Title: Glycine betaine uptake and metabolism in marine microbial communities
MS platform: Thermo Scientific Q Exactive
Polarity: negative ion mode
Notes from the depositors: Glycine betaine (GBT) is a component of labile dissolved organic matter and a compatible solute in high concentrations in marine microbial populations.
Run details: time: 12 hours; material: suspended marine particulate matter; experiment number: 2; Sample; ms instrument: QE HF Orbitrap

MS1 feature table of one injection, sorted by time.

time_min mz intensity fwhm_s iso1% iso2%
7.68 87.0075 1.3e5 26 - -
7.69 60.9824 1.1e6 8 - -
7.69 60.8695 6.4e5 9 - -
7.71 306.6781 8.3e5 52 - -
7.71 307.6776 2.4e5 28 - -
7.72 302.6824 8.9e5 23 - -
7.72 300.6845 2.8e5 20 - -
7.72 167.8507 2.6e5 9 - -
7.72 97.0395 1.4e5 15 - -
7.74 308.6761 4.2e5 44 - -
7.74 92.0494 1.6e5 37 - -
7.74 89.0232 1.1e5 15 - -
7.75 96.9588 1.4e5 5 - -
7.75 111.0188 8.3e4 9 - -
7.77 214.0805 2.0e5 61 - -
7.78 118.0399 2.2e5 11 - -
7.78 96.9762 1.2e5 17 - -
7.78 188.0924 1.0e5 5 - -
7.81 99.0187 1.2e5 8 - -
7.83 339.9041 3.9e5 29 - -
7.83 193.0499 1.0e5 7 - -
7.86 337.9061 8.9e5 32 - -
7.86 162.0663 1.4e5 7 - -
7.86 141.0004 9.5e4 7 - -
7.89 80.0105 1.6e5 25 - -
7.89 129.0910 1.5e5 36 - -
7.90 390.8216 1.3e5 6 - -
7.92 138.0186 2.0e5 61 - -
7.93 61.0024 5.1e5 9 - -
7.93 72.0079 1.6e5 20 - -
7.93 61.0063 1.3e5 6 - -
7.95 184.0852 6.8e5 15 - -
7.95 102.0548 1.4e5 20 - -
7.98 122.0844 5.0e5 14 - -
7.98 90.9701 2.9e5 40 - -
7.98 100.0392 1.3e5 30 - -
7.99 60.8695 7.2e5 20 - -
7.99 114.9351 3.6e5 20 - -
8.01 74.9926 2.3e5 35 - -
8.01 260.7304 2.1e5 14 - -
8.02 60.9666 1.1e6 6 - -
8.02 131.0352 1.1e6 5 - -
8.02 136.0505 9.5e5 5 - -
8.02 82.0398 9.0e5 4 - -
8.02 134.0348 8.4e5 4 - -
8.02 148.0505 8.3e5 5 - -
8.02 147.0665 6.0e5 4 - -
8.02 91.0289 5.8e5 6 - -
8.02 150.0664 5.8e5 5 - -
8.02 105.0446 5.7e5 5 - -
8.02 118.0399 5.6e5 5 - -
8.02 124.0505 5.4e5 5 - -
8.02 171.0667 4.9e5 11 - -
8.02 120.0556 4.8e5 5 - -
8.02 138.0662 4.7e5 4 - -
8.02 162.0664 4.7e5 5 - -
8.02 157.0510 4.4e5 7 - -
8.02 151.0615 3.9e5 4 - -
8.02 81.0445 3.5e5 6 - -
8.02 130.0399 3.3e5 15 - -
8.02 110.0348 3.2e5 9 - -
8.02 97.0395 2.6e5 5 - -
8.02 99.0188 2.4e5 16 - -
8.02 88.0028 2.4e5 7 - -
8.02 87.0075 2.3e5 8 - -
8.02 87.0187 2.3e5 17 - -
8.02 178.0716 2.2e5 12 - -
8.02 131.0832 1.9e5 11 - -
8.02 193.0501 1.6e5 8 - -
8.04 227.9206 2.1e5 30 - -
8.05 259.7314 3.1e5 10 - -
8.05 346.8719 2.7e5 14 - -
8.07 348.8693 2.3e5 13 - -
8.08 211.7857 2.0e5 10 - -
8.08 125.8987 1.6e5 8 - -
8.10 65.0133 6.2e5 6 - -
8.10 92.0241 5.0e5 7 - -
8.10 82.0285 4.4e5 6 - -
8.10 123.9009 3.4e5 14 - -
8.10 215.7811 3.4e5 9 - -
8.10 111.0552 3.3e5 13 - -
8.10 257.7335 3.2e5 10 - -
8.10 68.0129 3.1e5 15 - -
8.10 100.0028 1.3e5 11 - -
8.10 60.9736 1.3e5 11 - -
8.11 178.8145 2.1e5 14 - -
8.11 262.7284 1.5e5 6 - -
8.13 145.0509 5.1e5 6 - -
8.13 114.0185 2.4e5 41 - -
8.13 258.7329 1.8e5 14 - -
8.14 213.7835 3.1e5 11 - -
8.14 107.0432 2.9e5 18 - -
8.14 72.9919 1.2e5 6 - -
8.14 173.8283 1.0e5 7 - -
8.16 214.7826 3.5e5 12 - -
8.16 212.7852 2.6e5 10 - -
8.16 117.0909 8.9e4 6 - -
8.17 216.7801 3.8e5 10 - -
8.17 60.9566 2.7e5 27 - -
8.17 89.0231 1.2e5 19 - -
